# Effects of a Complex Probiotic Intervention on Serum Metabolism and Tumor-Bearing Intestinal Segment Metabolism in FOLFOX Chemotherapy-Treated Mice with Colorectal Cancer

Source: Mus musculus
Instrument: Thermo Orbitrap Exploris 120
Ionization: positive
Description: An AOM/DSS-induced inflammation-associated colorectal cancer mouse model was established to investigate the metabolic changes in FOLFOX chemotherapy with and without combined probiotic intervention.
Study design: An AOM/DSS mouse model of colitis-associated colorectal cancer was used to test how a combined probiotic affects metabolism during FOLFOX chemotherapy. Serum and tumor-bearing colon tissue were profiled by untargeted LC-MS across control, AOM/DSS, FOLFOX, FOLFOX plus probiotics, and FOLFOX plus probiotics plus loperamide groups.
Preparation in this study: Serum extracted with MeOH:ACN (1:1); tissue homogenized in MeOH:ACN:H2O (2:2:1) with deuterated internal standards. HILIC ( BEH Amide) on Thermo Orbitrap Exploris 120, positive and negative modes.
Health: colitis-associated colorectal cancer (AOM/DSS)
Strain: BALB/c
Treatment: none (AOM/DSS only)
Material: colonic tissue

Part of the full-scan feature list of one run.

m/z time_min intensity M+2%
81.842 0.66 5.9e5 -
81.171 0.66 5.4e5 -
82.729 0.66 4.7e5 -
771.066 0.66 2.8e5 -
772.074 0.66 2.4e5 -
778.475 0.66 1.7e5 -
77.837 0.66 1.5e5 -
340.320 0.67 2.3e6 -
78.504 0.67 1.5e6 -
652.411 0.67 8.0e5 -
80.062 0.67 6.4e5 -
677.529 0.67 4.4e5 -
364.320 0.67 4.2e5 -
309.109 0.67 4.1e5 -
80.173 0.67 2.8e5 -
82.840 0.67 2.5e5 -
262.139 0.67 2.2e5 -
200.996 0.67 2.1e5 -
76.951 0.67 1.9e5 -
104.070 0.67 1.8e5 -
728.520 0.68 1.2e6 -
184.206 0.68 8.1e5 -
318.279 0.68 4.3e5 -
511.302 0.68 3.9e5 -
79.838 0.68 3.5e5 -
285.289 0.68 3.3e5 -
208.154 0.68 3.1e5 -
78.281 0.68 2.2e5 -
372.243 0.69 1.2e6 -
78.616 0.69 7.0e5 -
314.305 0.69 6.7e5 -
714.506 0.69 6.4e5 -
180.086 0.69 4.6e5 -
678.541 0.69 3.9e5 -
312.289 0.69 3.0e5 -
509.287 0.69 2.4e5 -
158.012 0.69 2.2e5 -
79.614 0.69 2.2e5 -
150.058 0.69 2.1e5 -
337.273 0.69 1.8e5 -
745.053 0.69 1.7e5 -
820.621 0.69 1.7e5 -
696.437 0.70 5.0e5 -
702.507 0.70 3.1e5 -
664.527 0.70 2.9e5 -
339.289 0.70 2.3e5 -
692.521 0.71 1.9e6 11
353.232 0.71 1.6e6 -
300.191 0.71 8.9e5 -
676.527 0.71 8.5e5 -
302.171 0.71 4.7e5 -
750.596 0.71 3.8e5 -
381.263 0.71 3.2e5 -
331.197 0.71 2.9e5 -
822.561 0.71 2.0e5 -
219.174 0.71 1.6e5 -
676.491 0.71 1.6e5 -
113.071 0.72 2.3e6 -
678.506 0.72 2.0e6 10
690.506 0.72 1.4e6 -
108.055 0.72 1.1e6 -
99.055 0.72 8.5e5 -
381.188 0.72 5.4e5 -
744.494 0.72 4.8e5 -
500.303 0.72 4.5e5 -
81.045 0.72 4.3e5 -
826.597 0.72 4.2e5 -
150.055 0.72 3.9e5 -
317.181 0.72 3.9e5 -
688.490 0.72 3.5e5 -
167.081 0.72 3.1e5 -
824.572 0.72 2.6e5 -
628.195 0.72 2.6e5 47
828.607 0.72 2.4e5 -
170.081 0.72 2.4e5 -
482.405 0.72 2.4e5 -
122.071 0.72 2.3e5 -
152.070 0.72 2.2e5 -
306.165 0.72 2.1e5 -
275.277 0.72 1.9e5 -
100.112 0.72 1.9e5 -
158.060 0.72 1.8e5 -
800.579 0.72 1.8e5 -
854.625 0.72 1.7e5 -
433.306 0.72 1.7e5 -
842.588 0.72 1.7e5 -
157.076 0.72 1.6e5 -
776.231 0.72 1.6e5 -
95.060 0.72 1.5e5 -
703.214 0.72 1.5e5 -
838.560 0.72 1.5e5 -
173.071 0.73 1.2e6 -
270.315 0.73 7.8e5 -
168.065 0.73 6.2e5 -
242.113 0.73 4.6e5 -
320.145 0.73 4.4e5 -
163.042 0.73 4.0e5 -
299.079 0.73 4.0e5 -
90.091 0.73 3.8e5 -
517.330 0.73 3.7e5 -
175.086 0.73 3.5e5 -
129.102 0.73 2.8e5 -
218.092 0.73 2.7e5 -
379.248 0.73 2.7e5 -
99.092 0.73 2.4e5 -
171.055 0.73 2.3e5 -
97.039 0.73 1.9e5 -
363.253 0.73 1.9e5 -
190.089 0.73 1.9e5 -
554.175 0.73 1.8e5 -
212.118 0.75 1.8e6 -
177.087 0.75 1.6e6 -
217.118 0.75 1.4e6 -
189.066 0.75 9.9e5 -
306.118 0.75 6.3e5 -
149.071 0.75 4.9e5 -
159.076 0.75 4.9e5 -
191.081 0.75 4.0e5 -
189.087 0.75 4.0e5 -
110.071 0.75 3.4e5 -
187.107 0.75 2.5e5 -
396.274 0.75 2.0e5 -
206.066 0.75 1.9e5 -
171.091 0.75 1.9e5 -
482.295 0.75 1.6e5 -
226.180 0.76 2.3e6 -
244.190 0.76 1.5e6 -
169.076 0.76 6.7e5 -
398.290 0.76 5.4e5 -
358.227 0.76 5.0e5 -
266.172 0.76 3.1e5 -
529.530 0.76 2.7e5 -
198.185 0.76 2.4e5 -
324.243 0.76 2.3e5 -
702.214 0.76 2.2e5 -
180.174 0.76 2.1e5 -
140.082 0.76 1.8e5 -
430.404 0.76 1.8e5 -
130.086 0.76 1.8e5 -
256.263 0.76 1.7e5 -
400.305 0.77 2.2e6 -
251.077 0.77 1.5e6 -
337.237 0.77 1.5e6 -
70.029 0.77 1.4e6 -
372.274 0.77 5.6e5 -
393.204 0.77 2.8e5 -
289.033 0.77 2.4e5 -
167.093 0.77 2.4e5 -
374.290 0.77 1.7e5 -
301.216 0.77 1.5e5 -
200.128 0.77 1.5e5 -
186.221 0.78 2.0e6 -
274.274 0.78 1.1e6 -
242.284 0.78 1.0e6 -
87.055 0.78 6.0e5 -
377.230 0.78 4.0e5 -
319.226 0.78 3.1e5 -
177.066 0.78 2.8e5 -
538.519 0.78 2.8e5 -
513.318 0.78 2.0e5 -
438.284 0.78 1.5e5 -
464.285 0.78 1.5e5 -
232.129 0.79 2.3e6 -
214.118 0.79 1.4e6 -
166.050 0.79 1.1e6 -
215.102 0.79 8.8e5 -
545.271 0.79 6.2e5 -
320.294 0.79 4.6e5 -
248.114 0.79 2.5e5 -
88.112 0.80 1.9e6 -
291.079 0.80 6.2e5 -
349.154 0.80 4.2e5 -
286.310 0.80 3.3e5 -
660.512 0.80 2.6e5 -
211.119 0.80 2.3e5 -
287.077 0.80 1.9e5 -
401.262 0.80 1.9e5 -
200.237 0.81 1.0e6 -
299.089 0.81 6.2e5 -
248.124 0.81 5.5e5 -
444.332 0.81 4.0e5 -
426.148 0.81 2.7e5 -
442.317 0.81 2.4e5 -
274.093 0.81 2.4e5 -
282.119 0.81 2.3e5 -
567.254 0.81 1.6e5 -
583.227 0.81 1.5e5 -
416.300 0.82 9.0e5 -
497.279 0.82 2.1e5 -
313.154 0.83 1.4e6 -
440.300 0.83 1.3e6 -
412.269 0.83 3.6e5 -
303.166 0.83 2.5e5 -
359.221 0.83 2.3e5 -
100.076 0.83 2.3e5 -
341.211 0.83 2.2e5 -
530.345 0.83 2.0e5 -
367.172 0.83 1.7e5 -
347.192 0.83 1.5e5 -
467.277 0.85 7.3e5 -
